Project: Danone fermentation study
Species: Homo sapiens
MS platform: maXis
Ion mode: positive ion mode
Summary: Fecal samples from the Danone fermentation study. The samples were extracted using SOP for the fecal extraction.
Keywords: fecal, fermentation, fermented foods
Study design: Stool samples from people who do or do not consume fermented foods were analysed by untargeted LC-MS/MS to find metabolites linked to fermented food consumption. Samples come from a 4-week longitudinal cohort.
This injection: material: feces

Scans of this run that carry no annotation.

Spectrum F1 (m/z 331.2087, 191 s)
    95.050[4]
    105.034[6]
    109.060[3]
    129.050[4]
    148.114[3]
    149.060[86]
    150.060[7]
    157.056[5]
    158.911[3]
    199.100[3]
    215.033[5]
    227.067[3]
    230.064[4]
    233.094[4]
    234.105[3]
    235.078[3]
    236.095[3]
    236.116[3]
    237.155[3]
    247.083[5]
    253.145[3]
    259.811[4]
    278.151[4]
    296.137[3]
    329.110[3]
    329.150[4]
    329.192[10]
    331.210[100]

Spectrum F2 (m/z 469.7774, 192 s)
    89.059[100]
    131.090[11]
    133.086[48]
    146.093[11]
    166.095[15]
    173.092[11]
    177.113[29]
    178.115[10]
    188.106[9]
    207.048[9]
    210.114[26]
    232.132[13]
    233.057[9]
    233.082[9]
    254.110[11]
    261.107[18]
    283.181[12]
    298.172[15]
    309.057[10]
    363.124[9]
    364.133[12]
    450.268[13]
    459.289[11]
    461.258[28]
    461.769[14]
    467.163[13]
    467.250[20]
    468.228[13]

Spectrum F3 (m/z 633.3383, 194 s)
    89.061[9]
    133.085[12]
    174.091[6]
    181.051[7]
    232.106[7]
    285.074[9]
    285.155[12]
    323.141[6]
    323.182[6]
    337.106[10]
    343.166[11]
    344.172[19]
    349.183[6]
    366.139[7]
    404.227[9]
    421.147[6]
    423.133[19]
    425.206[6]
    505.147[8]
    569.328[6]
    622.366[8]
    623.347[7]
    623.853[8]
    630.335[18]
    630.848[26]
    631.203[9]
    631.333[11]
    633.336[100]

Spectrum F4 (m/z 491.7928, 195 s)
    89.061[53]
    132.057[15]
    133.085[100]
    144.078[14]
    166.088[19]
    188.105[35]
    199.149[13]
    210.118[37]
    221.140[24]
    232.126[46]
    254.143[22]
    265.164[15]
    276.154[34]
    281.138[19]
    283.150[28]
    285.072[16]
    295.144[18]
    475.223[30]
    476.246[13]
    481.266[14]
    481.758[16]
    483.279[55]
    483.776[49]
    489.188[17]
    489.295[30]
    490.212[13]
    490.272[19]
    491.786[42]

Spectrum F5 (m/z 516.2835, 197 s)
    89.059[13]
    133.085[8]
    166.092[4]
    177.113[10]
    183.112[3]
    185.085[2]
    188.102[14]
    210.121[7]
    211.148[2]
    211.170[7]
    230.091[2]
    232.129[3]
    254.141[3]
    276.154[5]
    277.104[5]
    306.149[2]
    353.147[2]
    391.203[3]
    419.223[2]
    482.257[3]
    500.281[2]
    505.293[10]
    505.795[9]
    513.277[14]
    513.781[6]
    514.225[3]
    514.273[7]
    516.284[100]

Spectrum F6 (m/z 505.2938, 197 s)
    87.043[8]
    89.059[100]
    126.057[7]
    133.085[54]
    144.077[33]
    163.038[11]
    165.091[9]
    166.091[40]
    177.112[50]
    188.102[40]
    199.130[16]
    210.114[34]
    221.136[11]
    232.128[37]
    233.078[13]
    238.122[8]
    243.154[14]
    254.143[14]
    255.097[7]
    277.108[8]
    345.143[7]
    353.214[7]
    443.140[7]
    459.044[8]
    489.368[7]
    503.164[8]
    503.224[8]
    503.261[7]

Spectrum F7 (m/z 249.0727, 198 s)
    90.956[11]
    105.038[21]
    107.049[31]
    111.085[19]
    116.004[11]
    117.016[16]
    129.054[100]
    130.057[10]
    143.012[13]
    156.006[16]
    158.078[16]
    162.057[13]
    165.082[13]
    174.058[13]
    177.100[18]
    177.131[22]
    186.050[18]
    190.122[19]
    192.129[13]
    193.137[12]
    197.016[12]
    205.139[23]
    206.117[10]
    211.081[14]
    215.141[18]
    216.035[14]
    225.040[13]
    239.036[20]

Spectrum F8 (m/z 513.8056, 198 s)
    87.039[31]
    89.058[55]
    121.033[28]
    133.085[100]
    137.057[24]
    144.075[36]
    177.113[68]
    181.051[35]
    199.125[38]
    211.166[28]
    217.103[26]
    221.141[32]
    232.127[29]
    233.073[48]
    251.072[34]
    254.143[31]
    284.144[26]
    307.151[28]
    307.203[27]
    377.111[32]
    414.334[24]
    502.831[30]
    505.297[46]
    511.247[34]
    511.281[25]
    511.310[31]
    512.240[27]
    512.299[38]

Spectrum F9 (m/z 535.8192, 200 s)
    89.058[73]
    133.085[96]
    144.079[31]
    149.058[21]
    151.037[23]
    155.098[36]
    166.091[42]
    177.108[50]
    178.087[26]
    181.052[23]
    188.101[24]
    210.112[30]
    221.138[32]
    237.159[27]
    251.121[22]
    254.147[31]
    265.165[21]
    267.153[25]
    274.167[21]
    276.156[37]
    298.178[24]
    309.187[20]
    311.274[22]
    524.821[28]
    527.307[100]
    527.811[71]
    534.277[24]
    535.817[50]

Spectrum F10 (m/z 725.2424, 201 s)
    89.060[2]
    137.055[2]
    151.078[3]
    176.046[3]
    181.050[4]
    182.126[2]
    191.102[2]
    221.129[3]
    244.111[2]
    253.121[2]
    283.095[3]
    291.042[2]
    343.092[2]
    365.092[3]
    366.103[2]
    381.214[2]
    383.156[2]
    435.147[3]
    464.120[2]
    536.838[2]
    583.509[3]
    710.366[2]
    721.387[15]
    721.898[18]
    722.239[3]
    722.396[15]
    722.900[4]
    725.243[100]

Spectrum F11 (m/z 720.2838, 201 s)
    87.041[8]
    89.061[14]
    140.053[12]
    141.087[6]
    151.075[7]
    177.114[8]
    181.048[100]
    182.050[8]
    184.107[8]
    199.061[20]
    325.091[7]
    331.152[19]
    332.164[10]
    337.099[8]
    343.106[23]
    363.181[7]
    368.327[6]
    389.189[6]
    397.178[10]
    481.263[6]
    655.241[9]
    673.239[10]
    689.242[6]
    696.906[6]
    710.409[17]
    711.414[13]
    717.320[12]
    718.386[16]

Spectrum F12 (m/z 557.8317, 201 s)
    89.060[100]
    131.047[14]
    133.085[81]
    144.075[32]
    149.060[14]
    166.090[21]
    177.111[48]
    188.103[83]
    210.120[18]
    217.104[17]
    221.137[18]
    233.078[14]
    254.139[20]
    265.170[17]
    276.142[25]
    277.110[18]
    328.173[17]
    463.243[15]
    527.299[14]
    546.852[49]
    547.856[19]
    549.321[94]
    549.821[99]
    555.198[21]
    555.284[26]
    555.359[26]
    556.276[14]
    557.828[76]
